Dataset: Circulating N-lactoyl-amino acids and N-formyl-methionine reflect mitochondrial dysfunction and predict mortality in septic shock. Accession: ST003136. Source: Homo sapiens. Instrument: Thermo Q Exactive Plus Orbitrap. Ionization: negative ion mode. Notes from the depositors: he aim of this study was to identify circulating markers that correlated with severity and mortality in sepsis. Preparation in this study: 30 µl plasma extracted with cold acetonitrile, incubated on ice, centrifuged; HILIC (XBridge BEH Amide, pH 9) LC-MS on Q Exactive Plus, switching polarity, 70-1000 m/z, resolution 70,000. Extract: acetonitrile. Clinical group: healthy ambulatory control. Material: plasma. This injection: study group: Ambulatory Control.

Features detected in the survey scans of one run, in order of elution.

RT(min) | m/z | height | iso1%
1.46 | 134.865 | 7.6e5 | -
1.46 | 185.155 | 5.9e5 | -
1.46 | 235.841 | 5.6e5 | -
1.46 | 158.871 | 5.3e5 | -
1.46 | 419.208 | 4.9e5 | -
1.46 | 291.125 | 4.8e5 | -
1.46 | 236.879 | 4.7e5 | -
1.46 | 269.212 | 4.5e5 | -
1.46 | 183.103 | 4.5e5 | -
1.46 | 238.877 | 4.2e5 | -
1.46 | 223.134 | 4.0e5 | -
1.46 | 263.129 | 3.9e5 | -
1.46 | 136.863 | 3.8e5 | -
1.46 | 583.256 | 3.3e5 | -
1.46 | 221.118 | 3.2e5 | -
1.46 | 293.212 | 3.2e5 | -
1.46 | 329.176 | 3.1e5 | -
1.46 | 156.991 | 3.0e5 | -
1.46 | 283.155 | 2.4e5 | -
1.46 | 158.056 | 2.2e5 | -
1.46 | 359.186 | 1.8e5 | -
1.46 | 361.166 | 1.6e5 | -
1.46 | 226.068 | 1.5e5 | -
1.46 | 319.228 | 1.3e5 | -
1.46 | 176.072 | 1.2e5 | -
1.46 | 571.437 | 1.1e5 | -
1.46 | 160.040 | 1.1e5 | -
1.46 | 206.960 | 1.0e5 | -
1.46 | 578.487 | 9.4e4 | -
1.47 | 132.929 | 7.9e5 | -
1.47 | 142.051 | 7.7e5 | -
1.47 | 892.607 | 4.4e5 | 59
1.47 | 267.197 | 2.8e5 | -
1.47 | 287.127 | 1.7e5 | -
1.47 | 149.133 | 1.5e5 | -
1.47 | 166.051 | 1.4e5 | -
1.47 | 232.059 | 1.4e5 | -
1.47 | 850.599 | 1.3e5 | -
1.47 | 248.140 | 1.2e5 | -
1.47 | 219.139 | 1.2e5 | -
1.47 | 345.244 | 1.1e5 | -
1.47 | 185.082 | 7.6e4 | -
1.47 | 301.111 | 7.1e4 | -
1.47 | 113.061 | 7.0e4 | -
1.47 | 549.452 | 5.8e4 | -
1.49 | 421.223 | 8.3e5 | 25
1.49 | 868.607 | 8.1e5 | 44
1.49 | 127.897 | 6.8e5 | -
1.49 | 181.992 | 5.9e5 | -
1.49 | 271.228 | 5.4e5 | 21
1.49 | 265.145 | 5.0e5 | -
1.49 | 149.097 | 4.5e5 | -
1.49 | 175.113 | 4.3e5 | -
1.49 | 257.046 | 4.2e5 | -
1.49 | 377.197 | 3.6e5 | 19
1.49 | 243.197 | 3.2e5 | -
1.49 | 309.171 | 3.1e5 | -
1.49 | 375.181 | 2.7e5 | -
1.49 | 291.160 | 2.5e5 | -
1.49 | 847.560 | 2.1e5 | -
1.49 | 143.087 | 1.8e5 | -
1.49 | 379.176 | 1.8e5 | -
1.49 | 852.613 | 1.5e5 | 72
1.49 | 851.597 | 1.3e5 | -
1.49 | 826.597 | 1.3e5 | -
1.49 | 343.155 | 1.3e5 | -
1.49 | 331.192 | 1.1e5 | -
1.49 | 242.140 | 1.1e5 | -
1.49 | 269.140 | 9.2e4 | -
1.49 | 298.120 | 6.3e4 | -
1.51 | 838.560 | 7.8e5 | 52
1.51 | 236.106 | 7.4e5 | 12
1.51 | 221.155 | 6.4e5 | 13
1.51 | 241.181 | 5.5e5 | -
1.51 | 251.129 | 5.5e5 | -
1.51 | 209.118 | 4.7e5 | 14
1.51 | 772.529 | 4.1e5 | 46
1.51 | 165.067 | 2.2e5 | -
1.51 | 279.124 | 2.2e5 | -
1.51 | 119.050 | 2.1e5 | -
1.51 | 277.144 | 2.0e5 | -
1.51 | 220.147 | 2.0e5 | -
1.51 | 146.926 | 1.6e5 | -
1.51 | 196.025 | 1.5e5 | -
1.51 | 93.035 | 1.5e5 | -
1.51 | 237.077 | 1.4e5 | -
1.51 | 473.364 | 1.4e5 | -
1.51 | 234.125 | 1.3e5 | -
1.51 | 93.401 | 1.1e5 | -
1.51 | 287.223 | 1.1e5 | -
1.51 | 162.020 | 7.7e4 | -
1.51 | 263.092 | 7.0e4 | -
1.51 | 547.437 | 6.6e4 | -
1.51 | 163.113 | 6.2e4 | -
1.51 | 404.208 | 5.5e4 | -
1.51 | 195.114 | 5.4e4 | -
1.53 | 595.495 | 7.2e5 | 41
1.53 | 774.544 | 6.1e5 | 49
1.53 | 239.165 | 5.3e5 | 12
1.53 | 591.463 | 5.2e5 | 44
1.53 | 764.522 | 4.8e5 | 45
1.53 | 163.076 | 4.3e5 | -
1.53 | 445.332 | 4.2e5 | 30
1.53 | 790.538 | 4.1e5 | 55
1.53 | 203.108 | 4.0e5 | -
1.53 | 823.561 | 3.2e5 | -
1.53 | 720.498 | 3.1e5 | -
1.53 | 776.559 | 2.9e5 | -
1.53 | 173.072 | 2.7e5 | -
1.53 | 147.118 | 2.1e5 | -
1.53 | 827.594 | 1.8e5 | -
1.53 | 125.024 | 1.7e5 | -
1.53 | 825.579 | 1.7e5 | -
1.53 | 589.448 | 1.3e5 | -
1.53 | 517.390 | 1.2e5 | 41
1.53 | 229.087 | 1.2e5 | -
1.53 | 152.035 | 8.6e4 | -
1.53 | 443.317 | 8.4e4 | -
1.53 | 567.463 | 7.9e4 | -
1.53 | 201.056 | 7.9e4 | -
1.53 | 148.924 | 7.4e4 | -
1.53 | 197.049 | 7.3e4 | -
1.53 | 220.109 | 7.0e4 | -
1.53 | 545.421 | 6.9e4 | -
1.53 | 830.591 | 6.5e4 | -
1.53 | 214.087 | 5.4e4 | -
1.55 | 155.071 | 8.1e5 | -
1.55 | 766.539 | 7.5e5 | 48
1.55 | 799.561 | 7.0e5 | 50
1.55 | 738.508 | 6.5e5 | 46
1.55 | 429.301 | 4.3e5 | -
1.55 | 814.561 | 3.5e5 | 51
1.55 | 135.056 | 3.3e5 | -
1.55 | 295.119 | 2.7e5 | -
1.55 | 740.523 | 2.6e5 | -
1.55 | 342.265 | 2.1e5 | -
1.55 | 284.223 | 2.1e5 | -
1.55 | 605.406 | 2.0e5 | -
1.55 | 393.192 | 1.6e5 | -
1.55 | 171.012 | 1.5e5 | -
1.55 | 363.182 | 1.3e5 | -
1.55 | 519.406 | 1.0e5 | -
1.55 | 207.103 | 1.0e5 | -
1.55 | 90.845 | 9.9e4 | -
1.55 | 802.563 | 8.0e4 | -
1.55 | 257.212 | 6.5e4 | -
1.55 | 565.448 | 6.4e4 | -
1.57 | 742.540 | 3.9e5 | 43
1.57 | 225.125 | 3.7e5 | -
1.57 | 714.508 | 2.8e5 | -
1.57 | 279.614 | 2.7e5 | -
1.57 | 128.035 | 2.3e5 | -
1.57 | 219.066 | 1.5e5 | -
1.57 | 181.051 | 1.2e5 | -
1.57 | 228.124 | 1.1e5 | -
1.57 | 337.238 | 7.9e4 | -
1.57 | 245.082 | 7.2e4 | -
1.57 | 265.108 | 6.3e4 | -
1.57 | 365.161 | 5.1e4 | -
1.59 | 215.165 | 7.8e5 | 14
1.59 | 148.040 | 6.6e5 | -
1.59 | 270.208 | 5.6e5 | 16
1.59 | 377.161 | 4.6e5 | 21
1.59 | 249.113 | 4.3e5 | -
1.59 | 387.185 | 3.6e5 | -
1.59 | 223.061 | 3.4e5 | -
1.59 | 191.108 | 3.3e5 | -
1.59 | 121.102 | 3.3e5 | -
1.59 | 537.416 | 2.8e5 | 33
1.59 | 227.997 | 2.6e5 | -
1.59 | 195.103 | 2.5e5 | -
1.59 | 315.254 | 2.3e5 | -
1.59 | 313.239 | 2.2e5 | -
1.59 | 96.960 | 2.1e5 | -
1.59 | 333.207 | 2.1e5 | -
1.59 | 211.025 | 2.0e5 | -
1.59 | 409.187 | 1.7e5 | -
1.59 | 790.562 | 1.6e5 | 48
1.59 | 259.109 | 1.4e5 | -
1.59 | 313.120 | 1.0e5 | -
1.59 | 788.548 | 9.4e4 | -
1.59 | 539.432 | 9.1e4 | -
1.59 | 267.091 | 7.2e4 | -
1.59 | 828.598 | 6.4e4 | -
1.59 | 255.114 | 6.2e4 | -
1.59 | 217.062 | 6.0e4 | -
1.59 | 193.050 | 5.9e4 | -
1.59 | 123.045 | 4.9e4 | -
1.59 | 804.576 | 4.4e4 | -
1.61 | 202.051 | 8.3e5 | -
1.61 | 101.025 | 7.8e5 | -
1.61 | 253.145 | 5.8e5 | -
1.61 | 221.082 | 5.6e5 | -
1.61 | 163.040 | 5.5e5 | -
1.61 | 201.150 | 5.5e5 | -
1.61 | 211.134 | 5.5e5 | -
1.61 | 509.289 | 5.4e5 | -
1.61 | 363.145 | 4.9e5 | -
1.61 | 759.566 | 4.9e5 | 42
1.61 | 151.040 | 4.3e5 | -
